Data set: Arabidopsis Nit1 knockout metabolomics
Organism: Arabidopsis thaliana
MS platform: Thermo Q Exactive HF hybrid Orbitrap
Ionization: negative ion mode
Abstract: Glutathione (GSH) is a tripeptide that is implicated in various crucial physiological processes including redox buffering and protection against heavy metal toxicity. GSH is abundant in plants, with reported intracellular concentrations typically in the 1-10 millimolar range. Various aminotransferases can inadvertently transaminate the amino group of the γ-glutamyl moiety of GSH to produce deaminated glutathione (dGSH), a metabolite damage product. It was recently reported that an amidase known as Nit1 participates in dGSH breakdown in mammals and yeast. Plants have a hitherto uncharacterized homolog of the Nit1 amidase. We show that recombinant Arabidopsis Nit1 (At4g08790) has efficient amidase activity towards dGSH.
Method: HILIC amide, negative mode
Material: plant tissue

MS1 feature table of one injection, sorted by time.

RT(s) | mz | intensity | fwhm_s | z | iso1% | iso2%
79 | 224.953 | 1.8e6 | 2 | - | - | -
79 | 277.075 | 9.0e5 | 2 | 1 | 11 | -
79 | 209.989 | 8.7e5 | 2 | - | - | -
79 | 185.008 | 6.1e5 | 5 | 1 | 10 | -
79 | 162.838 | 5.6e5 | 7 | - | - | -
79 | 157.050 | 5.1e5 | 2 | - | - | -
79 | 236.096 | 4.7e5 | 2 | - | - | -
79 | 255.822 | 3.8e5 | 3 | - | - | -
79 | 257.819 | 3.2e5 | 3 | - | - | -
79 | 187.860 | 3.2e5 | 7 | - | - | -
79 | 171.065 | 2.7e5 | 2 | - | - | -
79 | 146.965 | 2.7e5 | 2 | - | - | -
79 | 128.982 | 2.4e6 | 2 | - | - | -
79 | 197.807 | 1.4e6 | 6 | - | - | -
79 | 195.810 | 1.1e6 | 6 | - | - | -
79 | 201.113 | 9.7e5 | 2 | - | - | -
79 | 252.900 | 6.6e5 | 2 | - | - | -
79 | 199.804 | 6.4e5 | 6 | - | - | -
79 | 165.999 | 5.3e5 | 1 | - | - | -
79 | 80.946 | 3.5e5 | 2 | - | - | -
79 | 181.014 | 3.4e5 | 4 | - | - | -
79 | 131.070 | 2.8e5 | 4 | - | - | -
79 | 152.034 | 2.8e5 | 2 | - | - | -
80 | 444.079 | 3.3e6 | 2 | 1 | 17 | 4
80 | 126.952 | 2.8e6 | 2 | - | - | -
80 | 225.113 | 2.5e6 | 2 | 1 | 12 | -
80 | 495.076 | 1.3e6 | 2 | - | - | -
80 | 508.995 | 1.0e6 | 2 | 1 | 19 | -
80 | 193.014 | 6.9e5 | 3 | - | - | -
80 | 321.062 | 4.6e5 | 2 | - | - | -
80 | 519.115 | 3.2e5 | 2 | - | - | -
80 | 237.007 | 2.4e5 | 2 | - | - | -
80 | 198.113 | 4.3e5 | 2 | - | - | -
80 | 281.067 | 4.0e5 | 2 | - | - | -
81 | 112.985 | 3.7e6 | 2 | - | - | -
81 | 448.086 | 2.5e6 | 2 | - | - | -
81 | 243.054 | 1.1e6 | 2 | - | - | -
81 | 198.055 | 9.1e5 | 2 | 1 | 12 | -
81 | 242.046 | 8.7e5 | 2 | - | - | -
81 | 462.006 | 7.3e5 | 2 | - | - | -
